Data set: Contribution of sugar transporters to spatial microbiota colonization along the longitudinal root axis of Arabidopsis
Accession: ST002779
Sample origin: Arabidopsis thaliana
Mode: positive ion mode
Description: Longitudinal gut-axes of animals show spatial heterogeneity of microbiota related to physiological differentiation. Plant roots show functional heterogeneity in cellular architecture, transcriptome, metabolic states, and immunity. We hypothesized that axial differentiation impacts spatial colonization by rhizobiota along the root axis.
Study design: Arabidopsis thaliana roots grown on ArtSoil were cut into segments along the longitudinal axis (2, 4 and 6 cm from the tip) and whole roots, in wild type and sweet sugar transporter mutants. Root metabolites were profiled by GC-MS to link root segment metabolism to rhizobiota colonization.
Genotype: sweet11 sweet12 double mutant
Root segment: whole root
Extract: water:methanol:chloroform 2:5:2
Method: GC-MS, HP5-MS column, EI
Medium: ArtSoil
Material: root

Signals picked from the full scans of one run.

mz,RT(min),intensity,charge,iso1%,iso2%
89.0,6.07,2.4e3,-,-,-
174.0,6.08,1.1e4,1,16,7
146.1,6.08,3.0e3,-,-,-
115.0,6.08,2.8e3,-,-,-
228.0,6.08,5.7e3,-,-,-
97.0,6.09,4.8e3,-,-,-
128.1,6.10,6.1e3,-,-,-
151.0,6.12,8.1e3,1,15,8
71.1,6.12,5.7e3,-,-,-
85.0,6.12,4.3e3,-,-,-
166.0,6.12,2.1e3,-,-,-
174.1,6.14,8.1e3,-,-,-
146.1,6.15,2.8e3,-,-,-
203.0,6.15,2.1e3,-,-,-
191.0,6.15,1.8e4,1,21,-
279.1,6.15,1.3e4,1,27,24
189.0,6.15,7.2e3,-,-,-
133.0,6.15,7.2e3,-,-,-
193.0,6.15,6.5e3,1,24,16
247.0,6.15,5.4e3,-,-,-
263.0,6.15,4.5e3,-,-,-
176.9,6.15,3.8e3,-,-,-
265.0,6.15,3.8e3,1,27,16
140.0,6.15,3.6e3,-,-,-
205.0,6.16,2.3e3,-,-,-
145.0,6.16,2.5e3,-,-,-
110.0,6.17,1.8e4,-,-,-
187.0,6.17,3.5e3,1,13,-
136.0,6.17,3.4e3,-,-,-
108.0,6.17,2.8e3,-,-,-
104.0,6.17,2.8e3,-,-,-
100.0,6.20,4.0e3,-,-,-
66.0,6.20,1.6e4,-,-,-
61.0,6.20,3.1e3,-,-,-
66.9,6.20,2.6e3,-,-,-
114.9,6.20,2.5e3,-,-,-
116.0,6.20,2.4e3,-,-,-
88.9,6.20,2.4e3,-,-,-
219.1,6.21,1.5e4,1,18,10
133.0,6.21,1.4e4,-,-,-
192.0,6.21,1.0e4,-,-,-
101.0,6.21,4.4e3,-,-,-
102.0,6.21,3.5e3,-,-,-
193.0,6.21,3.3e3,1,18,-
88.0,6.21,8.8e3,-,-,-
129.0,6.21,3.1e3,-,-,-
87.0,6.21,2.5e3,-,-,-
174.1,6.26,7.7e3,-,-,-
285.0,6.26,2.4e3,1,21,-
221.1,6.28,3.3e3,-,-,-
251.0,6.28,2.2e3,1,28,-
117.0,6.30,9.6e3,-,-,-
132.0,6.30,4.9e3,-,-,-
129.0,6.30,3.1e3,-,-,-
105.0,6.34,3.0e3,-,-,-
133.0,6.36,7.1e3,-,-,-
161.0,6.36,4.8e3,1,17,20
177.0,6.36,1.2e4,1,23,10
205.1,6.36,9.4e3,1,18,-
81.0,6.36,2.5e3,-,-,-
207.0,6.37,1.5e4,1,20,23
281.1,6.37,5.3e3,1,28,13
192.9,6.37,4.0e3,1,21,13
237.0,6.37,3.4e3,-,-,-
173.1,6.43,4.0e3,-,-,-
160.1,6.45,6.7e3,1,13,-
145.0,6.45,6.6e3,-,-,-
117.0,6.45,6.1e3,-,-,-
98.1,6.45,3.7e3,-,-,-
143.0,6.45,3.6e3,-,-,-
144.0,6.45,3.4e3,-,-,-
129.0,6.45,3.0e3,-,-,-
201.1,6.45,1.4e4,1,13,6
83.1,6.45,4.3e3,-,-,-
70.0,6.45,3.6e3,-,-,-
154.0,6.49,6.6e3,1,20,-
146.0,6.49,6.1e3,-,-,-
174.1,6.49,4.3e3,1,21,7
156.1,6.49,3.6e3,-,-,-
170.0,6.51,3.6e3,1,18,8
217.1,6.52,9.4e3,1,19,10
102.0,6.52,2.5e3,-,-,-
173.1,6.56,2.2e3,-,-,-
154.0,6.56,1.5e4,1,15,9
187.1,6.60,2.3e3,-,-,-
117.0,6.61,1.1e4,-,-,-
111.0,6.61,4.1e3,-,-,-
198.0,6.61,2.8e3,-,-,-
61.0,6.61,2.7e3,-,-,-
83.1,6.61,1.7e4,-,-,-
145.0,6.61,1.2e4,-,-,-
159.1,6.61,1.1e4,-,-,-
113.1,6.61,9.5e3,1,13,-
129.0,6.61,9.3e3,-,-,-
115.0,6.61,7.1e3,-,-,-
143.0,6.61,5.9e3,-,-,-
160.1,6.61,5.2e3,-,-,-
109.1,6.61,4.8e3,-,-,-
173.1,6.61,4.1e3,-,-,-
146.1,6.61,3.7e3,-,-,-
84.0,6.61,3.0e3,-,-,-
67.0,6.61,2.6e3,-,-,-
70.0,6.62,4.6e3,-,-,-
95.0,6.62,2.6e3,-,-,-
71.1,6.62,5.8e3,-,-,-
85.0,6.62,4.0e3,-,-,-
92.0,6.64,2.9e3,-,-,-
244.0,6.67,1.2e4,1,18,11
187.1,6.67,1.2e4,1,18,7
151.0,6.67,6.6e3,-,-,-
152.0,6.67,2.7e3,-,-,-
103.0,6.67,1.2e4,-,-,-
101.2,6.68,3.4e3,-,-,-
190.1,6.68,1.3e4,-,-,-
218.1,6.68,8.6e3,1,23,8
100.1,6.68,7.9e3,-,-,-
133.0,6.68,6.0e3,-,-,-
191.0,6.68,4.3e3,-,-,-
94.0,6.68,3.6e3,-,-,-
128.0,6.68,3.4e3,-,-,-
71.0,6.68,3.1e3,-,-,-
101.7,6.68,2.9e3,-,-,-
86.0,6.68,2.8e3,-,-,-
87.9,6.68,2.7e3,-,-,-
204.1,6.70,4.4e3,1,23,-
225.0,6.86,1.2e4,1,25,15
240.0,6.86,1.1e4,1,19,8
155.0,6.86,1.1e4,1,18,11
332.1,6.86,8.3e3,1,25,17
105.0,6.86,6.6e3,-,-,-
221.0,6.86,5.6e3,1,24,18
278.1,6.86,5.4e3,1,31,22
205.0,6.86,4.2e3,-,-,-
151.0,6.86,2.2e3,-,-,-
204.0,6.86,7.2e3,-,-,-
176.1,6.86,4.7e3,-,-,-
88.0,6.86,4.2e3,-,-,-
104.0,6.86,3.2e3,-,-,-
191.0,6.86,2.2e3,-,-,-
103.0,6.86,9.3e3,-,-,-
80.1,6.87,6.7e3,-,-,-
68.0,6.87,5.0e3,-,-,-
93.0,6.87,5.0e3,-,-,-
70.1,6.87,4.2e3,-,-,-
71.0,6.87,3.6e3,-,-,-
100.0,6.87,2.5e3,-,-,-
113.0,6.87,2.3e3,-,-,-
139.1,6.87,1.8e4,-,-,-
82.1,6.87,1.6e4,-,-,-
126.1,6.87,1.5e4,-,-,-
96.1,6.87,1.4e4,-,-,-
124.1,6.87,1.2e4,1,15,-
122.1,6.87,1.1e4,-,-,-
81.0,6.87,1.0e4,-,-,-
67.0,6.87,9.9e3,-,-,-
95.0,6.87,9.5e3,-,-,-
138.1,6.87,8.9e3,-,-,-
141.1,6.87,8.6e3,-,-,-
123.1,6.87,7.4e3,-,-,-
94.0,6.87,6.8e3,-,-,-
111.1,6.87,5.4e3,-,-,-
112.0,6.87,5.4e3,-,-,-
108.1,6.87,4.1e3,-,-,-
101.0,6.87,3.9e3,-,-,-
140.1,6.87,3.6e3,-,-,-
109.0,6.87,2.5e3,-,-,-
86.1,6.87,2.4e3,-,-,-
65.0,6.87,2.2e3,-,-,-
114.0,6.87,3.2e3,-,-,-
121.1,6.87,3.1e3,-,-,-
325.1,6.91,1.1e4,1,33,23
265.0,6.91,4.8e3,1,23,-
249.0,6.91,3.6e3,1,21,27
193.0,6.91,2.5e3,-,-,-
191.0,6.91,2.8e3,-,-,-
129.0,6.92,2.5e3,-,-,-
228.0,6.93,5.5e3,-,-,-
70.0,6.93,4.0e3,-,-,-
87.1,6.94,1.9e4,-,-,-
139.1,6.94,1.7e4,-,-,-
82.1,6.94,1.5e4,-,-,-
126.1,6.94,1.5e4,-,-,-
96.1,6.94,1.4e4,-,-,-
124.1,6.94,1.2e4,1,12,-
81.1,6.94,1.0e4,-,-,-
138.1,6.94,8.8e3,-,-,-
122.1,6.94,8.3e3,-,-,-
67.0,6.94,8.1e3,-,-,-
95.1,6.94,8.0e3,-,-,-
141.1,6.94,7.7e3,-,-,-
94.0,6.94,7.5e3,-,-,-
123.1,6.94,6.7e3,-,-,-
80.0,6.94,6.4e3,-,-,-
68.1,6.94,5.6e3,-,-,-
112.1,6.94,5.5e3,-,-,-
111.0,6.94,4.6e3,-,-,-
93.0,6.94,4.6e3,-,-,-
108.0,6.94,4.2e3,-,-,-
105.0,6.94,3.5e3,-,-,-
140.1,6.94,3.5e3,-,-,-
